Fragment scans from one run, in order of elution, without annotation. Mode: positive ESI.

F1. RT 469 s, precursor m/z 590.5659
89.0587(28)
107.0744(16)
133.0856(66)
151.0950(31)
195.1243(298)
310.3206(26)
377.3240(58)
391.3408(40)
555.4678(24)
590.5685(999)

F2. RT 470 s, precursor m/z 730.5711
307.3002(35)
339.2867(524)
364.2637(20)
367.3161(20)
392.2936(240)
462.2945(27)
466.3221(18)
589.5526(157)
712.5626(37)
730.5730(999)

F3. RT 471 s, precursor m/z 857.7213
184.0735(135)
799.6649(999)
857.7123(125)

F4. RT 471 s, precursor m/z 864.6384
184.0750(139)
805.5533(7)
806.5687(174)
806.6081(14)
806.6353(7)
806.6633(14)
864.6448(999)

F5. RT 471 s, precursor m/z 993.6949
184.0731(112)
799.6681(999)
993.6915(318)

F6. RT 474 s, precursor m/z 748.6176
184.0738(195)
607.5656(132)
746.1917(7)
748.6163(999)

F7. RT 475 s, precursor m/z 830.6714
184.0739(160)
385.2704(32)
772.6166(999)
830.6683(670)

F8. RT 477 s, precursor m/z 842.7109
59.0625(36)
184.0737(147)
604.5993(71)
626.5729(34)
750.5684(67)
766.6567(104)
784.5793(878)
842.7104(999)

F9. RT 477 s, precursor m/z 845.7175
184.0734(157)
787.5909(31)
787.6652(999)
845.7172(169)

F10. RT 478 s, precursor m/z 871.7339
184.0735(150)
813.6802(999)
871.7334(122)

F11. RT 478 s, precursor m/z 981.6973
184.0727(127)
787.6651(999)
981.6924(230)

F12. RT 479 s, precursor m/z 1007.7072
184.0728(104)
813.6785(999)
1007.7045(219)

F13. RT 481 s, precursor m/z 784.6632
184.0735(379)
236.2367(35)
264.2684(200)
586.5889(119)
604.5992(428)
622.6100(60)
643.5897(32)
766.6482(999)

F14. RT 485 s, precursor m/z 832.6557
184.0735(65)
472.3517(14)
612.6131(17)
630.6104(23)
649.5117(24)
773.4971(18)
774.6335(327)
803.1110(20)
824.6491(16)
832.6544(999)

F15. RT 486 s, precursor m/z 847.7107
184.0733(213)
185.0777(44)
685.6552(47)
788.5667(201)
788.6683(62)
789.6167(522)
789.6683(999)

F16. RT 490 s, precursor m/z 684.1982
221.0866(34)
266.9995(21)
281.0533(27)
341.0170(130)
355.0687(88)
359.0312(28)
429.0879(262)
563.0693(20)
651.1470(17)
684.2016(999)

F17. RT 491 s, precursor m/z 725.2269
59.0640(124)
324.8997(57)
335.1297(58)
427.0063(153)
603.0280(436)
621.0331(53)
642.8013(54)
643.5243(54)
725.2255(999)

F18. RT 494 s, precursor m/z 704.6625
59.0641(86)
184.0747(156)
185.0773(13)
264.2662(8)
267.0057(8)
283.2583(6)
335.2161(6)
628.5975(37)
686.4266(9)
704.6650(999)

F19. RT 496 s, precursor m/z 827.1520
184.0743(446)
185.0751(33)
630.6254(37)
643.6024(51)
767.6000(47)
767.6185(37)
797.0971(40)
797.6244(53)
801.6679(35)
827.1567(999)

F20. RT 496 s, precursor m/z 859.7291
184.0731(168)
801.6807(999)
859.7315(185)

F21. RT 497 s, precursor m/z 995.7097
184.0734(122)
801.6805(999)
995.7124(250)

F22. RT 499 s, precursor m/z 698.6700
59.0629(107)
264.2685(11)
311.3076(138)
369.3492(39)
425.3232(203)
439.3430(42)
698.6782(999)

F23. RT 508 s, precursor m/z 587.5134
59.0637(300)
195.0379(177)
393.2693(53)
449.3813(14)
455.2658(28)
535.3303(58)
552.5056(78)
587.5106(999)

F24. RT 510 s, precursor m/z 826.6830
184.0733(332)
467.3745(30)
654.6155(109)
768.5784(37)
778.6003(205)
808.7007(54)
814.6713(45)
815.6958(999)
816.7133(30)

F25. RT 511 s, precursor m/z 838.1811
654.6137(651)
655.6173(69)
778.6049(999)
779.6050(95)
779.6347(30)
838.1843(67)

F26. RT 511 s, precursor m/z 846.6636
184.0737(170)
779.6085(46)
787.5444(57)
787.5851(37)
787.6195(107)
788.6073(999)
788.6769(57)
837.6959(79)
838.6738(81)
846.6558(839)

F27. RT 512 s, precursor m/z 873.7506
184.0732(151)
815.6952(999)
873.7449(146)

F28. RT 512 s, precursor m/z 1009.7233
184.0730(114)
815.6956(999)
1009.7229(235)

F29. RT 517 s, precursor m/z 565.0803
195.0367(249)
310.9958(37)
329.0067(127)
371.0542(999)
565.0728(84)

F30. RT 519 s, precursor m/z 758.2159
184.0719(52)
221.0826(17)
281.0523(130)
299.0611(26)
341.0169(71)
355.0677(51)
415.0366(48)
429.0864(81)
503.1079(117)
758.2189(999)

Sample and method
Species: Homo sapiens
Study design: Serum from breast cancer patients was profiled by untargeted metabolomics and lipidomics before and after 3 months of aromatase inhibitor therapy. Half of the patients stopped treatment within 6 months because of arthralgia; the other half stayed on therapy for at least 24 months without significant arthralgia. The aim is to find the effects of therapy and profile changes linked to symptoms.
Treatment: aromatase inhibitor therapy
Method: positive mode
Material: serum
Clinical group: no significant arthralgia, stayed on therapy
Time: 3 months
Study: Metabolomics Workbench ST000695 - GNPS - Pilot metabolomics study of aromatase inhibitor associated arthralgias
